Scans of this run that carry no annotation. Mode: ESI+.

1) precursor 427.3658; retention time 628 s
mass/charge,RA
95.0875,4
109.1048,5
121.1063,4
122.0733,4
123.1203,7
135.1179,4
137.0992,5
149.0993,5
159.1185,4
165.0940,100
166.0986,16
175.1513,4
177.0934,4
201.1667,3
205.1266,10
339.2295,5
357.2350,4
409.3572,4

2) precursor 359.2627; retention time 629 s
mass/charge,RA
105.0357,17
105.0691,18
107.0532,24
107.0891,37
135.0462,100
135.1214,30
136.0489,26
161.1358,21
163.1489,24
165.0881,20
215.1832,19
227.1991,21
323.2814,22
339.2202,22
339.2771,17
357.2697,19
357.2836,18
359.2642,59

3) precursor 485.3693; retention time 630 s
mass/charge,RA
107.0915,3
151.1517,5
165.1315,6
179.0906,3
189.1660,4
206.1340,3
239.0939,4
257.1366,4
321.2821,22
322.2852,6
339.2256,4
340.2216,5
345.2964,3
357.2338,4
429.3282,4
482.3371,4
483.3534,5
485.3676,100

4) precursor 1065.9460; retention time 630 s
mass/charge,RA
109.1040,49
121.1050,28
123.1190,33
135.1185,44
137.1339,38
147.1199,29
149.1346,83
161.1353,34
163.1510,50
175.1526,30
177.1667,71
189.1676,47
191.1832,47
203.1843,45
217.1976,52
231.2154,33
885.8376,100
886.8396,66

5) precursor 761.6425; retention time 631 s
mass/charge,RA
135.1221,1
352.2010,1
365.3937,1
423.3706,1
427.3687,1
457.3372,1
463.3586,1
464.3594,1
485.3752,1
689.8159,1
744.6299,1
758.4918,1
759.6245,2
761.6427,100

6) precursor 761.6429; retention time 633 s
mass/charge,RA
255.2138,1
321.2499,1
463.3643,1
464.3624,1
485.3635,1
486.3713,1
759.5307,1
759.6260,2
761.6431,100

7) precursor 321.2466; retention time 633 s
mass/charge,RA
93.0727,30
95.0492,48
105.0721,44
107.0869,36
113.0629,100
114.0693,30
119.0881,28
121.1024,43
131.0869,45
133.1037,30
135.1183,25
149.1342,36
165.1260,22
201.1693,30
205.1601,27
245.2279,28
287.2373,35
321.2498,33

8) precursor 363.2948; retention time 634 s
mass/charge,RA
61.0811,12
115.0077,11
121.1064,11
135.1201,23
147.1182,18
163.1504,13
194.1642,11
208.1511,11
215.1375,12
236.1373,13
252.1523,13
270.1903,13
283.2573,11
303.2562,11
321.2177,28
325.1727,11
357.2403,13
363.2942,100

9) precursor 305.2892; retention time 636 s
mass/charge,RA
105.0737,23
107.0870,22
119.0886,28
121.1041,33
131.0911,20
133.1034,31
135.1194,23
145.1041,43
147.1213,34
159.1200,34
173.1324,26
180.1000,16
189.1655,20
199.1496,20
201.1673,100
202.1692,32
213.1683,18
287.2447,27

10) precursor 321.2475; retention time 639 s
mass/charge,RA
93.0747,13
107.0901,14
109.1034,14
113.0629,13
114.0660,10
119.0904,10
121.1033,19
133.1052,12
135.1171,12
139.0794,9
145.1028,18
149.1340,12
165.0928,11
173.1324,11
185.1322,14
199.1483,10
222.1178,9
321.2455,100

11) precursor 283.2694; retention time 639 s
mass/charge,RA
93.0715,44
95.0882,47
97.0675,35
107.0877,100
109.1038,42
111.0829,50
111.1179,33
121.1050,60
123.1214,33
133.1030,30
135.1188,86
149.1345,74
153.1289,31
163.1516,62
177.1676,33
210.1192,27
224.1325,53
254.1457,39

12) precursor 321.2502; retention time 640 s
mass/charge,RA
95.0516,7
113.0653,9
119.0880,8
134.1042,7
135.1163,12
171.1181,10
173.1366,7
177.1940,6
201.1686,6
207.1011,6
227.1137,5
231.1335,9
252.1178,5
263.2017,6
269.2312,6
287.2434,7
305.2534,5
321.2482,100

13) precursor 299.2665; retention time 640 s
mass/charge,RA
95.0881,34
105.0717,28
107.0884,42
109.1039,41
119.0881,20
121.1045,15
123.1198,48
133.1034,43
137.1345,16
141.1301,100
147.1194,27
161.1345,25
163.1512,13
169.1613,22
175.1519,12
235.2463,18
245.2320,27
253.2582,22

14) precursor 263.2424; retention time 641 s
mass/charge,RA
91.0595,40
93.9973,43
105.0720,93
109.1050,94
112.0807,74
115.0657,40
121.1026,72
133.1012,60
135.1191,65
137.0983,54
138.0963,43
147.1203,92
161.1347,100
175.1495,57
189.1717,85
219.2182,56
222.2156,49
245.2297,71

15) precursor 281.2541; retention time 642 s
mass/charge,RA
91.0558,38
95.0885,68
105.0726,79
107.0878,65
109.1037,100
119.0877,41
121.1027,39
123.1212,68
133.1037,33
135.1199,50
141.1276,39
147.1209,52
149.0255,93
149.1357,34
161.1347,42
163.1512,32
169.1624,33
183.1768,36

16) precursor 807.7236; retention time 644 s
mass/charge,RA
107.0880,30
109.1034,60
121.1035,55
123.1192,50
135.1200,50
137.1345,39
147.1194,37
149.1352,88
161.1363,53
163.1511,82
175.1516,56
177.1670,59
189.1672,63
191.1834,31
203.1824,58
217.1977,51
681.6484,100
682.6503,51

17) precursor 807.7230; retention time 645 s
mass/charge,RA
95.0875,26
109.1036,64
121.1035,50
123.1190,43
135.1195,57
137.1346,33
147.1193,38
149.1352,100
161.1353,41
163.1505,71
175.1505,42
177.1667,56
189.1668,42
191.1823,38
203.1823,40
217.1987,43
681.6454,76
682.6498,43

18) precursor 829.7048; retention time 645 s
mass/charge,RA
423.3418,1
529.3608,1
530.2952,1
531.3711,1
532.2849,1
532.3765,1
575.8988,1
671.7511,1
818.3667,1
829.7063,100

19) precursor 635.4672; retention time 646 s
mass/charge,RA
299.2628,13
321.2466,100
322.2487,30
327.2402,8
328.2386,8
335.2633,16
336.1320,9
337.1533,10
337.2130,68
337.2822,8
338.2183,15
339.1940,16
341.2159,13
355.2213,82
356.2206,23
373.2313,67
374.2342,9
635.4719,31

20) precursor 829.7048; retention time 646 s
mass/charge,RA
149.1300,1
173.1358,1
180.1095,1
343.2289,1
441.1525,1
485.3851,1
512.3090,1
515.2914,1
529.3509,2
531.3007,1
531.3787,1
532.2892,1
533.3832,1
827.4790,1
827.5798,1
827.7197,1
827.8148,1
829.7056,100

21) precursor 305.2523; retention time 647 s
mass/charge,RA
105.0716,35
107.0889,37
109.1033,28
119.0883,33
121.1023,22
133.1040,42
145.1030,28
147.1185,33
159.1180,55
171.1222,25
173.1360,23
174.1386,31
175.1503,26
185.1369,22
201.1665,100
202.1680,28
213.1668,23
287.2461,50

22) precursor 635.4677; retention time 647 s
mass/charge,RA
133.1010,10
299.2617,17
321.2448,84
322.2492,21
327.2371,11
335.1329,10
335.2039,9
335.2649,20
337.1118,9
337.2101,54
337.2687,9
338.2161,12
339.2011,12
355.2221,100
356.2249,12
373.2342,40
375.1888,9
635.4691,19

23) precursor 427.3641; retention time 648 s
mass/charge,RA
95.0877,6
105.0710,4
109.1027,6
135.1167,6
137.0988,9
151.0750,4
163.0780,5
165.0940,100
166.0970,16
175.1520,7
177.1660,6
189.1673,10
190.1713,4
191.1817,7
201.1681,5
203.1829,11
205.1256,10
215.1117,3

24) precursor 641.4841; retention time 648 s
mass/charge,RA
123.1204,6
161.1328,5
236.1690,5
253.2549,5
299.2649,11
300.2707,7
321.2488,26
323.2564,7
327.2300,7
341.2203,8
341.2568,8
343.2281,100
344.2326,24
345.1707,5
349.2833,20
365.1521,5
552.2512,5
639.2729,7

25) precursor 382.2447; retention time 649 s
mass/charge,RA
103.0574,13
107.0522,6
110.1006,6
117.0723,6
131.0519,15
135.0457,94
136.0490,10
137.0611,6
149.0659,8
157.0663,8
159.0793,8
161.0620,21
178.1315,6
187.0812,12
213.0944,6
283.1741,6
337.2180,8
382.2453,100

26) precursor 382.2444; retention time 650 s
mass/charge,RA
98.0616,11
103.0566,9
107.0493,9
131.0526,39
135.0460,100
135.0726,7
136.0499,16
145.0657,11
157.0656,8
159.0483,8
161.0622,25
175.0758,9
187.0799,10
188.0992,7
283.1711,7
313.1822,7
354.2503,8
382.2437,95

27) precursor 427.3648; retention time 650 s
mass/charge,RA
107.0877,7
109.1040,6
119.0873,7
121.1052,11
133.1050,6
137.0608,6
138.1030,7
149.1370,10
151.0784,20
151.1530,6
165.0939,100
166.0972,26
177.1663,9
189.1686,14
203.1851,7
205.1243,21
221.1273,6
324.3377,8

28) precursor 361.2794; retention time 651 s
mass/charge,RA
98.9770,26
104.0541,7
109.1032,9
117.0733,12
131.0771,9
136.1269,7
137.1400,10
177.1276,11
187.0577,7
189.1261,14
198.1324,11
199.1396,11
246.2374,7
321.2487,7
355.2215,12
357.2175,8
359.3132,7
361.2787,100

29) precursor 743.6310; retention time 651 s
mass/charge,RA
151.0771,1
173.1290,1
203.0347,2
357.2011,1
358.2749,1
361.2732,1
377.2440,1
391.1950,1
396.3124,1
403.2836,1
404.2267,7
405.2357,2
406.2325,1
407.2224,1
646.6539,1
720.1188,1
741.6081,1
743.6311,100

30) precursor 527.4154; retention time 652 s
mass/charge,RA
98.9772,14
123.1183,6
135.1202,9
159.1175,6
177.1239,10
189.1250,46
198.1311,100
199.1302,7
207.1367,6
317.2157,6
321.2828,10
322.2827,6
358.2694,82
358.7731,38
359.2784,9
360.2673,6
377.2425,30
378.7807,7

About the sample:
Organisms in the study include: Homo sapiens, Rattus norvegicus
Mass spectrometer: maXis
Preparation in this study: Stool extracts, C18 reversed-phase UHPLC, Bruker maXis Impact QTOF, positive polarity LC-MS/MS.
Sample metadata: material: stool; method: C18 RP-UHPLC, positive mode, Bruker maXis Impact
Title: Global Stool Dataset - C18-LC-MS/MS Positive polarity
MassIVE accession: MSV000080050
